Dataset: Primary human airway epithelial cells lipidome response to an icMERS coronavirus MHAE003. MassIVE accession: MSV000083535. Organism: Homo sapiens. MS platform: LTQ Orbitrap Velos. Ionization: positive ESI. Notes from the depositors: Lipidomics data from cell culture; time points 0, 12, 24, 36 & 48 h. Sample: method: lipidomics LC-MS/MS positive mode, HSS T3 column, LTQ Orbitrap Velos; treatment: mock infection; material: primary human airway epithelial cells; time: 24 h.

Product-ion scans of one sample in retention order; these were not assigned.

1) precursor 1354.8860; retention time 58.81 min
566.7864 = 7 | 567.8372 = 3 | 770.9512 = 12
771.9380 = 4 | 786.8319 = 6 | 788.8356 = 100
789.8451 = 40

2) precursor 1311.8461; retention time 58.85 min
262.2936 = 4 | 371.3975 = 4 | 481.1315 = 5
548.7428 = 5 | 566.8157 = 11 | 568.6920 = 4
604.7324 = 4 | 683.4307 = 4 | 699.7945 = 3
709.6300 = 3 | 744.9875 = 6 | 745.9174 = 7
746.8909 = 100 | 760.8528 = 5 | 772.8779 = 10
774.6978 = 3 | 785.0983 = 4 | 788.9403 = 15
971.8949 = 5 | 1253.7615 = 3 | 1294.3201 = 6

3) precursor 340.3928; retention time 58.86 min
81.1174 = 16 | 93.0847 = 8 | 95.1314 = 32
102.1093 = 4 | 112.1445 = 5 | 125.1268 = 6
135.1168 = 39 | 139.0785 = 9 | 140.1340 = 8
164.1961 = 8 | 166.1779 = 10 | 180.0903 = 6
206.2522 = 7 | 209.2614 = 5 | 247.3098 = 30
248.2903 = 100 | 264.1841 = 5 | 267.2083 = 9

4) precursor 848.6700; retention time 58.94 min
184.0817 = 100 | 185.0532 = 11 | 246.1023 = 10
262.1860 = 6 | 478.8889 = 4 | 510.5456 = 4
563.6804 = 4 | 577.9034 = 3 | 584.6622 = 6
605.8992 = 6 | 661.0455 = 5 | 661.9543 = 8
663.8708 = 12 | 665.9064 = 11 | 707.9486 = 14
763.9088 = 12 | 788.7979 = 13 | 789.8118 = 38
790.8368 = 59 | 792.9485 = 3 | 813.2870 = 4
817.0930 = 4 | 830.3142 = 26 | 831.0265 = 52
831.9005 = 10

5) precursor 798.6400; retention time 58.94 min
184.1416 = 71 | 184.8732 = 8 | 655.8224 = 8
656.8575 = 14 | 657.8324 = 100

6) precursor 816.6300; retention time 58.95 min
184.1023 = 41 | 185.1432 = 15 | 605.8030 = 4
631.7506 = 100

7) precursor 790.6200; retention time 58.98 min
184.1642 = 94 | 185.1471 = 40 | 525.4996 = 5
605.2579 = 8 | 605.8608 = 100

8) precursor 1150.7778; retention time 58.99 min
335.6829 = 7 | 372.0085 = 5 | 389.0058 = 6
390.8622 = 8 | 396.1064 = 14 | 424.3494 = 5
495.4354 = 5 | 506.8328 = 3 | 534.8860 = 4
567.1525 = 12 | 578.4182 = 4 | 595.1672 = 7
600.5079 = 4 | 608.9100 = 11 | 664.9496 = 54
789.2623 = 3 | 798.0814 = 5 | 826.9293 = 9
834.3389 = 7 | 836.2137 = 3 | 873.0229 = 4
958.6741 = 5 | 988.9664 = 24 | 990.9751 = 5
1030.6333 = 4 | 1038.5527 = 10 | 1039.8501 = 16
1058.6938 = 6 | 1061.9133 = 100 | 1103.7137 = 9
1106.9542 = 4 | 1119.2076 = 11 | 1131.2961 = 4
1133.2567 = 37 | 1144.8689 = 8

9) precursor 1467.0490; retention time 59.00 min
563.9895 = 23 | 607.0215 = 18 | 643.3779 = 18
679.7440 = 20 | 721.1244 = 26 | 721.8147 = 34
722.8673 = 11 | 732.8610 = 13 | 734.4890 = 13
746.8767 = 94 | 750.8988 = 30 | 760.8141 = 97
788.8954 = 13 | 789.8114 = 27 | 810.5503 = 17
812.9561 = 100 | 813.7659 = 18 | 831.9686 = 13
843.8870 = 14 | 885.5643 = 12 | 901.9316 = 12
929.9905 = 22 | 956.0610 = 36 | 1040.7069 = 29
1083.5636 = 11 | 1111.0183 = 13 | 1115.5536 = 13
1122.1683 = 11 | 1215.6139 = 13 | 1219.3578 = 12
1262.2805 = 30 | 1277.6152 = 12 | 1321.3157 = 33
1363.2354 = 16 | 1409.1663 = 22 | 1432.9828 = 15

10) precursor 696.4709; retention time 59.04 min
143.1320 = 34 | 165.2102 = 35 | 175.1557 = 30
179.7841 = 33 | 184.0735 = 100 | 244.0281 = 30
283.9597 = 29 | 309.2750 = 33 | 311.2942 = 55
425.1149 = 39

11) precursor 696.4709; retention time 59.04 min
441.9847 = 3 | 490.4826 = 4 | 510.8376 = 4
524.7740 = 3 | 551.7455 = 12 | 552.7805 = 5
565.0126 = 3 | 565.8652 = 4 | 568.9731 = 4
570.8574 = 5 | 576.7166 = 4 | 580.8890 = 3
584.8985 = 5 | 585.8889 = 5 | 594.5297 = 8
606.9906 = 4 | 609.7671 = 3 | 620.8763 = 4
622.8309 = 6 | 623.6921 = 23 | 636.9449 = 4
638.0688 = 7 | 638.9108 = 12 | 639.7769 = 14
640.7957 = 14 | 650.9511 = 8 | 653.7365 = 3
659.8723 = 5 | 660.9804 = 6 | 662.7582 = 5
678.0012 = 26 | 678.9639 = 100 | 679.7297 = 65
680.9232 = 6

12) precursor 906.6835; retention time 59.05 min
95.0855 = 3 | 117.1384 = 100 | 118.1417 = 21
184.0730 = 94 | 185.0762 = 7 | 227.1994 = 5
262.1199 = 4 | 309.2803 = 5 | 310.2819 = 3
320.1616 = 39 | 345.1946 = 7 | 346.1909 = 4

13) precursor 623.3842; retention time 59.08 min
455.1974 = 24 | 511.2603 = 100 | 567.3224 = 28

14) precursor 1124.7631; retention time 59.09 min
265.2614 = 11 | 298.0212 = 11 | 317.3762 = 16
365.0910 = 7 | 372.9365 = 18 | 437.8817 = 12
440.7669 = 23 | 471.4310 = 19 | 523.2787 = 14
524.4677 = 8 | 538.5146 = 100 | 565.1931 = 20
575.2774 = 12 | 585.0710 = 7 | 594.4052 = 19
608.7372 = 20 | 638.8337 = 29 | 723.6698 = 9
730.7479 = 10 | 751.7834 = 8 | 758.1375 = 52
796.6708 = 11 | 837.8110 = 11 | 850.3232 = 21
855.9076 = 20 | 873.9160 = 17 | 915.7527 = 37
959.8840 = 8 | 993.2416 = 21 | 1009.8287 = 11
1026.4828 = 34 | 1065.3190 = 38 | 1077.4252 = 25
1081.3523 = 30 | 1096.2600 = 15 | 1106.0079 = 9

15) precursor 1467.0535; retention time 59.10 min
550.1815 = 15 | 600.6070 = 43 | 720.6206 = 26
729.2546 = 62 | 729.9269 = 21 | 740.8752 = 56
741.8333 = 30 | 751.8633 = 15 | 752.7509 = 30
766.6748 = 15 | 768.0011 = 49 | 788.9355 = 29
789.9055 = 22 | 814.0265 = 17 | 814.9122 = 71
815.7771 = 35 | 819.1692 = 14 | 859.8464 = 13
889.9543 = 14 | 931.0325 = 38 | 938.3055 = 15
948.8043 = 18 | 1071.0955 = 33 | 1075.2434 = 17
1105.7939 = 30 | 1120.6041 = 15 | 1127.2743 = 28
1160.1365 = 33 | 1325.6969 = 46 | 1378.3906 = 21
1395.4841 = 16 | 1410.8105 = 26 | 1415.1962 = 33
1439.6583 = 100 | 1451.2272 = 17 | 1463.3783 = 14

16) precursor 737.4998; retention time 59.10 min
166.1373 = 6 | 184.2138 = 100 | 370.6568 = 16
385.7503 = 6 | 492.2353 = 9 | 523.0124 = 8
539.7838 = 9 | 549.0129 = 5 | 550.7498 = 5
565.0730 = 11 | 568.6951 = 8 | 587.7111 = 5
590.9360 = 26 | 597.7415 = 6 | 606.8694 = 10
607.7711 = 5 | 612.8895 = 54 | 620.9895 = 4
621.7292 = 11 | 624.7146 = 12 | 634.9335 = 9
661.8593 = 12 | 665.8312 = 5 | 673.9553 = 7
676.8904 = 13 | 679.1093 = 11 | 679.9160 = 6
681.0677 = 18 | 681.8528 = 35 | 690.8907 = 5
691.7424 = 12 | 693.9865 = 6 | 705.6406 = 11
718.8538 = 36 | 719.8857 = 81 | 720.8910 = 11

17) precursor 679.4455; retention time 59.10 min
94.9082 = 5 | 117.0729 = 5 | 143.1154 = 5
184.0731 = 17 | 238.9859 = 6 | 245.8769 = 5
285.0169 = 5 | 316.9172 = 5 | 383.3462 = 5
483.3532 = 6 | 510.2858 = 18 | 511.2969 = 10
566.3464 = 56 | 567.3493 = 100 | 575.0574 = 5
623.4106 = 21

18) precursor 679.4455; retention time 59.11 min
538.7127 = 12 | 566.5494 = 5 | 567.6387 = 8
621.5936 = 9 | 622.6033 = 48 | 623.6201 = 100
634.8165 = 3 | 661.0105 = 6 | 661.9467 = 11
662.8763 = 5

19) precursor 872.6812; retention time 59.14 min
184.2359 = 19 | 312.3374 = 5 | 441.5311 = 4
561.8823 = 4 | 604.8430 = 4 | 605.6940 = 3
686.2676 = 3 | 687.7601 = 100 | 712.4844 = 3
731.8202 = 4 | 742.8337 = 5 | 760.0796 = 12
760.9907 = 4 | 810.6227 = 4 | 812.8708 = 7
813.9993 = 13 | 814.8993 = 95 | 838.6449 = 4
843.0208 = 3 | 855.0375 = 35

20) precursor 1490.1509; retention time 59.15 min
561.8196 = 3 | 571.6385 = 3 | 577.7255 = 4
579.8682 = 64 | 603.8214 = 3 | 605.9785 = 5
629.8449 = 100 | 645.9514 = 6 | 719.1045 = 5
720.0979 = 8 | 720.9042 = 25 | 745.7629 = 3
746.6943 = 12 | 758.7828 = 4 | 762.8731 = 13
770.0519 = 11 | 770.9290 = 62 | 788.9473 = 59
790.7985 = 8 | 811.1608 = 4 | 1010.2439 = 3
1145.9946 = 10 | 1238.0726 = 4 | 1332.0076 = 4
1349.7981 = 5 | 1378.5808 = 3 | 1427.7427 = 5

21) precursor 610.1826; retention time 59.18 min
149.0448 = 16 | 167.0553 = 6 | 221.0841 = 24
239.0947 = 17 | 281.0509 = 12 | 285.0094 = 29
299.0615 = 23 | 344.9760 = 5 | 355.0696 = 100
400.9845 = 9 | 415.0361 = 11 | 418.9948 = 9

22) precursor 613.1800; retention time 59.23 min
149.0446 = 44 | 150.0436 = 10 | 151.0414 = 9
167.0552 = 17 | 221.0838 = 41 | 222.0842 = 27
223.0806 = 25 | 224.0814 = 9 | 239.0942 = 27
240.0950 = 17 | 241.0910 = 14 | 281.0508 = 10
282.0506 = 16 | 283.0479 = 14 | 285.0092 = 44
286.0092 = 46 | 287.0061 = 46 | 288.0064 = 23
299.0608 = 27 | 300.0614 = 25 | 301.0583 = 31
302.0583 = 14 | 346.9733 = 9 | 355.0689 = 51
356.0699 = 87 | 357.0668 = 100 | 358.0671 = 96
401.9817 = 10 | 402.9817 = 14 | 403.9839 = 16
416.0390 = 9 | 418.0356 = 11 | 420.9920 = 15
421.9934 = 15 | 500.3362 = 16 | 556.3978 = 20

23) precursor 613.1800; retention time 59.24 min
221.2548 = 4 | 281.1642 = 4 | 282.1585 = 3
283.1828 = 6 | 355.2477 = 48 | 356.2468 = 68
357.2198 = 100 | 358.1812 = 61 | 358.7928 = 5
371.2523 = 3 | 372.3250 = 4 | 373.2690 = 6
556.6127 = 11 | 579.3522 = 5 | 580.3217 = 8
595.1461 = 7 | 596.2028 = 6

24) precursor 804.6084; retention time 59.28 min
184.1301 = 34 | 390.3975 = 18 | 414.4684 = 4
416.4258 = 6 | 441.4916 = 4 | 453.3980 = 32
471.4760 = 8 | 496.5735 = 3 | 501.4402 = 100
519.6127 = 8 | 520.6072 = 4 | 524.6691 = 4
562.5477 = 3 | 582.9193 = 3 | 589.8638 = 6
605.7574 = 14 | 619.7634 = 42 | 620.7720 = 4
621.8204 = 7 | 663.7683 = 45 | 742.9407 = 7
743.8258 = 42 | 744.8190 = 5 | 745.8342 = 8
746.8693 = 16 | 748.8292 = 4 | 760.8621 = 4
761.8708 = 10 | 786.8063 = 95 | 787.7740 = 11

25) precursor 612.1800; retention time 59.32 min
149.0446 = 25 | 150.0435 = 3 | 151.0412 = 5
167.0553 = 10 | 221.0839 = 28 | 222.0851 = 7
223.0806 = 11 | 239.0946 = 20 | 240.0950 = 6
241.0913 = 7 | 281.0505 = 11 | 282.0508 = 4
283.0486 = 8 | 285.0092 = 26 | 286.0097 = 10
287.0064 = 21 | 299.0613 = 19 | 300.0616 = 8
301.0584 = 16 | 344.9767 = 4 | 346.9748 = 5
355.0694 = 63 | 356.0699 = 39 | 357.0672 = 100
400.9844 = 4 | 401.9852 = 4 | 402.9823 = 12
415.0355 = 4 | 416.0396 = 3 | 417.0342 = 12
418.9955 = 3 | 419.9946 = 3 | 420.9919 = 10
491.0559 = 4

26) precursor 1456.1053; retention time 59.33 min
338.3815 = 4 | 364.3769 = 19 | 365.4480 = 17
390.4333 = 20 | 391.4526 = 4 | 392.4082 = 7
587.7589 = 12 | 588.7542 = 11 | 711.0179 = 5
728.6785 = 100 | 729.7432 = 81 | 754.9330 = 9
755.8514 = 3 | 788.9442 = 3 | 789.9214 = 4
951.0840 = 21 | 952.1875 = 16 | 954.9921 = 3
977.2220 = 7 | 978.0634 = 12 | 979.2728 = 5
980.2046 = 5 | 1422.4708 = 4

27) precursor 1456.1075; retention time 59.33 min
364.3727 = 19 | 392.4451 = 5 | 587.7848 = 15
710.8507 = 5 | 728.1945 = 14 | 728.8231 = 100
754.9165 = 10 | 788.9482 = 4 | 951.1636 = 11
977.1345 = 7

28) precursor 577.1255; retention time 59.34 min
221.1820 = 35 | 239.1990 = 4 | 265.3294 = 15
281.1843 = 17 | 282.3101 = 6 | 295.3396 = 3
341.4041 = 4 | 355.1754 = 55 | 415.1811 = 26
489.2993 = 13 | 503.6056 = 3 | 518.8106 = 4
520.6124 = 8 | 521.6770 = 10 | 531.7614 = 5
540.7334 = 4 | 541.7638 = 4 | 546.7365 = 12
547.7590 = 3 | 558.6871 = 100 | 559.7381 = 77
560.6060 = 7

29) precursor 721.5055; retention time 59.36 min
184.1372 = 100 | 185.0492 = 20 | 568.9420 = 3
579.8760 = 9 | 580.7910 = 43 | 581.8429 = 21
607.5944 = 7 | 663.6266 = 75 | 664.5948 = 4
665.8468 = 7 | 666.7882 = 4 | 676.7805 = 8
703.9194 = 10 | 704.9923 = 10 | 705.8192 = 10

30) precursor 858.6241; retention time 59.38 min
195.1261 = 11 | 196.2371 = 100 | 246.1567 = 42
673.8337 = 14 | 841.0859 = 4
